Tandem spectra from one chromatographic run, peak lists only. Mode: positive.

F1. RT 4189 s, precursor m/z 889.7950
634.5469:56 633.5383:45 514.6726:35 453.1006:31 312.2765:30 285.0791:29 243.1761:29 184.0730:100 136.8716:28

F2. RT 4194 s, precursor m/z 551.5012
495.4263:12 477.6821:5 476.5775:9 322.3426:6 294.3480:6 265.2937:19 248.2964:5 240.1513:10 239.1935:100 238.1880:12 237.2814:10 221.2218:10 212.2132:7 211.1953:17 165.1429:5 137.1481:11 125.1453:5 123.1569:10

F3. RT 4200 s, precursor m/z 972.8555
954.1368:100 941.9756:54 939.9060:33 935.1893:37 931.1465:31 913.5516:40 859.7664:36 779.7654:57 701.6483:38 690.8887:30 647.7911:44 630.7234:34 617.7004:45 615.8102:30 543.4902:35 538.3928:41 537.4514:30 393.4291:47

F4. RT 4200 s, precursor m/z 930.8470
905.2707:2 763.0491:2 648.5028:23 647.5008:8 626.5206:15 625.5129:5 604.5442:7 578.5204:3 264.2695:2 184.0730:42 121.1010:3 109.1017:2 100.1122:100 95.0858:3

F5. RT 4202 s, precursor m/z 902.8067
885.8091:100 884.8375:3 867.7932:11 631.6830:5 630.5693:4 605.5654:31 604.5663:30 603.5557:96 602.5836:87 601.6011:24 579.6066:4 578.5424:4 577.5728:4 576.5864:3 575.6228:3

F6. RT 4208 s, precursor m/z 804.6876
770.9420:100 721.4524:37 648.2789:78 608.3470:53 522.2787:85 422.1129:52 307.0558:29 184.0573:79

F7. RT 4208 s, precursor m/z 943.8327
926.9178:71 926.0653:100 924.9844:38 885.9043:20 883.7385:39 715.7427:16 689.4652:17 687.6960:18 675.6841:26 665.6427:32 662.4814:50 661.6538:55 653.6416:22 615.5073:17 611.5065:23 603.5098:28 547.4905:25 544.5132:25

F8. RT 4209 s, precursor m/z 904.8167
625.5210:2 623.4992:12 607.5515:3 606.5453:6 605.5350:12 604.5269:19 603.5263:15 602.5237:3 601.5178:12 265.2531:4 184.0731:100 136.1201:2 135.1166:3 124.9996:3 121.1016:3 109.1012:4 97.1013:2 95.0855:6

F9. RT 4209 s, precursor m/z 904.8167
887.8544:12 651.6324:3 649.6522:2 625.5637:43 624.2397:2 623.5316:100 607.6763:3 606.6943:3 605.6263:6 604.6006:10 603.5774:10 602.5690:2 601.5691:9 599.6707:2 597.5618:3

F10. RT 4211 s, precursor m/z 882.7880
865.8903:29 864.9309:12 629.8245:12 627.7170:13 626.6632:40 625.6790:32 602.6296:13 601.5778:100 600.5242:59 599.5873:33 598.5093:24 578.7770:8 572.4787:7 527.6920:24 505.5695:6 504.3448:9 423.3482:6 184.1338:18

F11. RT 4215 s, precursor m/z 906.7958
890.8276:5 889.9161:4 652.5696:5 651.5629:14 650.5569:15 649.5870:4 627.5488:22 626.5811:49 625.5573:68 624.5419:100 623.5573:43 622.5177:5 603.6138:4 602.6174:6 601.6100:9 600.5986:14 599.5513:10 598.6543:6

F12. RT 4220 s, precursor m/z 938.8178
938.8246:100 921.9366:4 920.8762:3 919.9993:4 899.7509:1 880.9371:1 879.2606:1 815.0302:1 743.7618:1 657.4916:2 634.5540:1 633.6124:4 625.5480:1 611.5856:1 609.7198:1 607.4672:1 589.9008:2 542.6786:1

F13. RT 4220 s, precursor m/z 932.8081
652.5377:6 651.5345:4 650.5198:32 649.5173:15 630.5571:3 628.5364:20 627.5342:10 626.5187:8 625.5179:6 624.5025:4 604.5393:12 603.5345:4 600.5038:5 265.2522:3 184.0731:100 135.1168:3 109.1014:4 95.0858:5

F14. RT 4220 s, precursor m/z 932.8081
915.8470:74 914.8148:12 675.5629:10 653.6600:10 652.5820:10 651.5696:24 650.6392:64 649.5474:100 627.5669:8 626.5662:16 625.5729:35 624.6648:8 623.5452:12 621.5933:10 611.6083:17 599.5782:9 587.5834:21 585.5565:9

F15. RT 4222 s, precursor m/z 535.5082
295.3542:23 281.2889:100 263.3163:41 252.3121:11 251.2580:14 233.2921:16 207.2173:24 205.2432:14 193.1364:13 191.2144:15 179.1675:13 163.1391:24 155.0763:17 151.1575:24 149.1796:24 141.1798:14 137.1712:45 121.0848:31

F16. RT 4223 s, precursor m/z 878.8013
861.9186:11 820.8236:9 819.7582:100 651.7139:6 625.5944:10 624.5731:5 623.5281:33 605.7435:7 601.4923:8 599.6279:23 597.6160:42 595.6247:13 579.6499:16 578.6321:16 577.7875:8 566.7092:40 565.6320:16 538.7563:10

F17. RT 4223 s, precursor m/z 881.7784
185.0768:11 184.0731:100 124.9998:2

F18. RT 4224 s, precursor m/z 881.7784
863.7281:21 845.8551:9 822.6216:42 654.1743:10 629.6032:9 625.6619:76 624.5888:25 611.5021:8 603.6927:8 602.5964:7 601.4824:16 599.5046:100 598.5411:14 597.6115:13 595.6062:11 577.4637:11 571.5383:8 184.0396:52

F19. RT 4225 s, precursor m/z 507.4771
307.2551:100 289.3302:50 281.3089:8 241.1428:12 225.2385:18 219.1225:8 207.2397:8 205.2000:9 193.1744:7 191.1437:10 177.0910:16 163.0869:13 149.0496:10 135.1248:18 123.0815:17 121.1290:15 111.0465:9 109.0649:12

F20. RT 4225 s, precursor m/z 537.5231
537.5275:100 520.7436:3 309.2831:2 308.3094:2 307.3145:2 297.3168:10 281.2752:14 263.2962:4 257.2901:2 239.2198:10 225.2173:19 221.1873:1 211.2425:4 155.1628:8 141.1861:2 137.1291:2 125.1405:2 123.1637:3

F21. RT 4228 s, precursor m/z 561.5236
487.7207:5 307.2412:100 305.2454:7 295.2560:6 289.2187:43 237.1957:7 233.1404:8 207.1703:5 205.2017:12 191.0524:14 179.1685:9 177.1392:10 163.0532:11 149.1541:15 137.1075:10 135.1097:12 123.1432:11 121.1464:7

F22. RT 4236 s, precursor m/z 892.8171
874.8397:70 652.6200:40 651.7111:16 650.6577:76 649.6554:34 638.6096:16 613.5380:19 612.6882:37 611.5744:69 610.6345:54 576.7137:15 564.6303:26 563.6769:15 562.5875:100 561.6945:31 560.9720:15 535.5540:18 313.2722:21

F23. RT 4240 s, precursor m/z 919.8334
902.9082:28 902.0586:25 878.4033:11 863.8257:13 859.7246:45 842.6453:12 809.0580:13 696.4302:10 664.6363:11 639.3872:26 638.4775:44 637.4880:19 611.6202:15 603.6375:39 577.5361:100 556.5645:14 464.5276:11 311.2026:10

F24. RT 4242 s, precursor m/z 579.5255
505.5881:27 323.2875:18 322.3140:32 321.2552:15 315.2964:11 314.2925:21 313.3314:12 267.2429:46 266.2281:100 265.2347:73 249.2741:12 248.2303:23 247.1838:21 241.2014:18 240.2648:43 239.2212:50 151.1292:10 135.0731:10

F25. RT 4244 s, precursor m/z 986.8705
984.4266:5 677.8455:6 598.0258:5 578.5118:11 489.1538:5 317.1186:6 303.1749:5 281.2197:5 200.1332:5 184.0724:7 139.8367:5 128.1068:100 121.8888:5 100.1121:37

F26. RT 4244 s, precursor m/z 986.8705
969.7557:29 968.0739:11 956.2434:7 942.8070:6 927.8951:8 926.7178:26 875.7970:6 702.7874:12 653.6278:5 632.9193:6 628.6217:5 606.7209:8 604.5897:75 603.6287:30 579.6969:22 578.6179:100 577.6328:72 563.6360:5

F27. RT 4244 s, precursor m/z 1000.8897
985.7899:16 984.8761:68 983.0239:100 982.0819:26 940.7446:22 926.0713:19 925.0811:15 911.7573:35 900.1593:13 889.9792:17 791.8243:15 730.5497:22 717.6534:17 672.5039:19 641.5795:15 599.9584:14 580.1885:22 353.9782:25

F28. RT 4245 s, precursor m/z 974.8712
974.8622:100 957.5070:12 956.8176:23 956.2109:25 938.3448:20 932.8696:24 891.1497:16 871.7758:16 860.8015:12 718.6176:15 595.2126:14 551.4821:16 549.5969:12 443.4319:22 438.2863:16 395.4830:13 385.3134:13 214.1702:12

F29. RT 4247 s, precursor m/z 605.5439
531.5171:29 530.5158:12 349.4151:7 341.2962:15 340.3298:19 339.2934:11 323.3336:15 322.2368:22 321.2429:19 293.2582:16 267.1982:30 266.2042:84 265.1737:100 248.1693:21 247.1685:22 239.1990:7 149.0612:10 135.0990:8

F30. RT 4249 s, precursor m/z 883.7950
601.5103:3 186.0780:3 185.0765:11 184.0730:100 124.9995:3

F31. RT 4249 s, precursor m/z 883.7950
867.9238:43 858.8514:6 849.8114:8 631.7516:5 629.7042:24 627.5616:5 618.1122:6 604.6487:14 603.6382:100 602.5795:29 601.6439:21 555.6095:14 547.5743:7 529.7217:43 511.6216:8 462.7805:8 341.3361:6 339.3658:8

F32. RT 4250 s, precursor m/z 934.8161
917.9105:100 917.0625:31 695.5420:6 680.7296:8 654.7460:9 653.5623:33 652.5377:64 651.6479:71 649.6360:17 635.6201:18 626.5925:19 625.6520:23 624.5870:16 623.6563:24 611.6832:6 602.6942:7 589.6151:80 369.2213:7

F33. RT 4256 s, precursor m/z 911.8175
894.7823:8 893.7950:36 813.7968:3 657.6865:5 655.6354:11 631.5671:7 630.5813:7 629.5953:100 628.6885:3 627.5835:16 617.6248:3 603.6385:5 601.5375:27 573.5171:10 555.6363:10 545.6041:5 527.5528:3 339.2390:5

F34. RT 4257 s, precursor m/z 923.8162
921.9977:29 908.3193:33 895.7360:21 878.0392:19 864.7494:25 823.7682:29 811.6823:57 667.6179:23 666.9534:20 653.6432:27 641.6656:100 640.8613:21 639.5329:30 626.7721:19 593.6653:31 592.8585:34 575.6660:21 549.4449:19

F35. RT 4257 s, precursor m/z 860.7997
846.2427:7 843.9796:8 842.9525:45 826.1202:18 824.8071:8 792.3137:12 606.5325:10 605.7566:18 604.7825:100 603.6010:50 578.4960:38 577.6297:11 576.6456:9 550.3175:6 529.3263:8 357.2635:8 341.3330:5 274.3366:15

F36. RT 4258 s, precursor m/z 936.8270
929.2256:22 776.8231:24 651.0490:26 329.7100:26 313.2525:28 312.3003:41 311.2957:56 247.1899:19 187.9465:23 184.0732:100 117.8491:23 95.0858:34 90.1276:26

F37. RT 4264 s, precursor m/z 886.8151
869.9342:15 868.9137:84 827.6252:8 676.5795:7 631.6406:31 630.6357:100 629.7159:58 618.6659:12 605.7346:10 604.6541:68 603.6827:43 602.6460:77 601.6217:54 556.5770:28 555.6459:9 528.5375:21 527.5826:16 290.2590:9

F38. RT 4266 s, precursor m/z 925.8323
908.0933:52 907.3604:100 881.6182:13 859.6826:26 789.8105:17 673.3353:60 642.7362:9 641.7297:23 640.7565:33 630.5278:36 615.5583:22 605.6569:7 599.5295:40 587.6221:20 555.4752:9 543.4053:37 537.6239:18 521.2700:13

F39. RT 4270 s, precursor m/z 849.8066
832.9418:98 827.9518:48 822.1039:66 813.9487:95 771.6875:44 751.7714:46 658.7689:33 625.7709:91 621.6800:58 612.6873:88 593.7289:100 590.5042:44 576.5494:66 533.7187:36 459.5434:73 422.2902:74 215.2579:42 205.1287:33

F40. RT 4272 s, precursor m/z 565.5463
324.2564:22 323.3275:33 308.3004:100 307.3650:64 291.2841:40 290.2772:83 282.2533:75 281.3059:41 253.2487:43 239.2435:38 226.2481:33 225.2706:30 178.1931:21 163.1668:18 151.1590:21 138.1014:20 137.1580:27 135.1043:20

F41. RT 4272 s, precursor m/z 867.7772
851.3552:4 849.8322:19 627.6597:27 625.6311:25 611.5985:71 599.5143:2 597.5777:3 585.5785:8 563.5532:18 555.7194:2 537.5414:100 535.7043:4 527.5326:3 369.4375:4 351.2522:4 313.2193:23 295.1286:3 269.2299:3

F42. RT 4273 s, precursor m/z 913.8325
913.8213:100 896.9629:6 895.9913:5 888.9784:1 854.5665:1 853.7299:8 677.5680:2 657.7189:3 631.6274:5 629.7365:2 628.5583:4 615.5406:1 565.4122:2 563.4822:4 537.5641:4 535.6239:5 509.6651:2 316.3321:1

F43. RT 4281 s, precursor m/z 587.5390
569.6182:20 531.5815:15 529.3818:25 475.4744:7 433.4474:12 377.3129:9 333.2758:8 321.2979:11 319.2657:12 307.3454:100 305.3473:20 289.2749:43 263.2148:7 245.2918:7 205.1411:8 149.1199:13 137.0766:8 135.1218:9

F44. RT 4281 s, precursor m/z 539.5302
283.3511:30 282.2972:100 281.2435:6 225.2089:10 185.1874:9 165.1160:9 156.0832:5 137.1110:6 111.0842:20 99.1151:5

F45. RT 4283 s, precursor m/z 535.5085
519.1564:21 518.3727:13 307.3400:38 295.3030:27 281.3324:100 279.3350:14 263.3205:24 237.2806:39 225.1577:61 219.2336:30 183.2236:24 169.2061:24 163.1821:16 155.2022:17 141.1447:26 135.1642:15 127.1711:14 123.1267:19

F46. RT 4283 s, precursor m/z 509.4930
491.9076:6 477.4265:5 450.7115:5 281.2692:100 269.2989:20 263.3176:15 253.2240:12 225.2016:35 221.2363:10 211.1550:25 207.1543:8 183.1512:25 155.1647:25 141.1467:21 127.1571:25 123.1336:4 113.0942:8 109.1159:5

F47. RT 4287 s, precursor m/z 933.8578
916.9116:65 915.9474:3 662.6630:3 661.6995:3 660.7235:4 659.7971:4 634.5912:83 633.5961:100 632.5739:49 631.6058:11 607.5463:3 606.5209:52 605.5759:60 604.5687:35 603.6261:10 579.6807:2 578.6567:3 577.5307:2

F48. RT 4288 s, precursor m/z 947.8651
930.8654:28 929.8414:51 906.1337:18 904.9426:13 887.9028:56 863.1573:14 816.9723:18 705.6549:19 681.7467:13 664.7235:13 631.5411:23 607.6392:16 606.5785:17 605.6848:100 603.8099:13 595.5030:18 577.5022:31 552.6956:14

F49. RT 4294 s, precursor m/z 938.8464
921.8618:100 681.6537:6 680.6912:3 657.6708:4 656.8073:4 655.5958:18 654.6953:10 653.6104:18 652.6140:10 639.7271:9 627.5652:3 626.6099:5 625.7123:3 611.6558:3 593.6575:31 592.6228:35 591.6047:10 589.6683:8

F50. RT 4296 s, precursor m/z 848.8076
831.9485:38 830.6504:20 827.0610:13 789.6571:11 667.4333:11 606.8906:15 603.7272:51 577.5520:40 575.6251:62 551.6324:17 549.5771:100 547.4016:11 502.4005:7 465.4606:19 422.2870:10 313.3047:11 186.1162:9 184.0589:11

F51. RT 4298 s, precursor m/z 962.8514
945.8610:95 944.8718:8 927.8102:7 705.6881:13 682.7203:13 681.5700:18 680.5979:28 679.6122:83 663.7229:8 654.5901:8 653.6686:13 652.6469:9 651.7097:32 626.5500:7 625.6090:15 624.5145:9 623.5139:13 617.7004:100

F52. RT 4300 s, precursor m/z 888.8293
872.2306:41 870.9637:46 856.1311:24 765.3606:33 707.5193:23 633.6789:26 632.9222:100 616.6033:50 606.8050:26 606.1633:28 604.5997:36 589.5934:36 585.8551:54 577.5204:49 548.8464:42 530.4387:46 520.6337:43 366.4453:36

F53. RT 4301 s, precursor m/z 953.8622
937.0814:93 935.9377:100 934.9738:22 927.0116:31 917.1929:16 916.2113:54 909.8778:25 895.1984:96 856.0956:62 695.6332:37 655.6708:34 651.5902:20 621.7430:14 548.5582:28 543.3681:45 518.7531:23 306.0583:83 223.0950:12

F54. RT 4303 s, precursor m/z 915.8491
822.0712:9 679.0042:9 659.5323:15 635.3745:9 587.5266:9 566.5147:10 561.3455:10 351.2301:17 248.1822:12 198.2229:9 190.0274:9 184.0733:100 176.0738:7 129.0063:8

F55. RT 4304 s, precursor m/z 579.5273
505.6026:13 504.5114:15 453.3163:9 322.3505:24 321.1912:13 267.2068:36 266.2016:100 265.2270:73 249.2946:8 248.2564:16 247.2682:12 241.2409:12 240.1907:31 239.2468:55 164.0464:7 151.1612:11 137.0357:11 135.0574:10

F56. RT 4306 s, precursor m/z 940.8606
923.9166:100 923.1334:48 881.7312:7 880.8190:8 880.0790:5 684.5566:4 659.6337:9 658.8027:7 657.7502:5 656.7351:6 655.7418:5 641.5013:6 613.7625:6 593.7151:11 592.6479:9 591.7347:12 565.6001:7 550.5563:6

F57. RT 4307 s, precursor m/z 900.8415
604.7555:3 603.5336:11 601.5163:23 553.8741:4 360.6879:3 258.1450:3 255.1287:4 186.0773:4 185.0769:18 184.0730:100 182.1626:3 152.1189:4 149.1336:4 121.1015:4 119.0979:3 109.1011:4 95.0852:5

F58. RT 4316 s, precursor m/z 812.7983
795.7167:15 794.8248:100 793.6211:21 785.8723:12 769.4375:16 736.7308:18 531.4731:25 489.2970:15 488.3137:24 186.8569:14 183.9294:9

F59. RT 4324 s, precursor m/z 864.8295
864.8416:8 847.8751:60 846.6066:9 594.1568:14 591.5615:100 590.6869:29 585.5973:15 579.4561:10 577.5942:39 576.5707:5 566.1610:5 565.5593:96 564.5710:15 551.3615:6 539.3660:6 537.5093:16 517.7661:9 283.2751:5

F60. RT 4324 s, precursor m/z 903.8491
887.7446:2 886.8513:40 868.8015:7 860.8842:3 844.6212:6 720.6987:2 664.6830:4 632.6225:3 630.7196:3 607.0392:3 605.8568:5 604.6915:100 603.5789:37 602.7835:3 580.9438:4 578.5007:3 577.5115:2 195.1805:5

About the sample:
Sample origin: Homo sapiens
Acquired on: LTQ Orbitrap Velos
Run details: method: lipidomics LC-MS/MS, positive mode, C18 column, LTQ Orbitrap Velos; extract: MPLEx chloroform/methanol, organic phase (lipids); time: 36 h; strain: Calu-3; treatment: mock infection; material: cultured lung cells, lipid extract
Dataset: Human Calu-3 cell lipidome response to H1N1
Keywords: omics, lipidomics, H7N9
Repository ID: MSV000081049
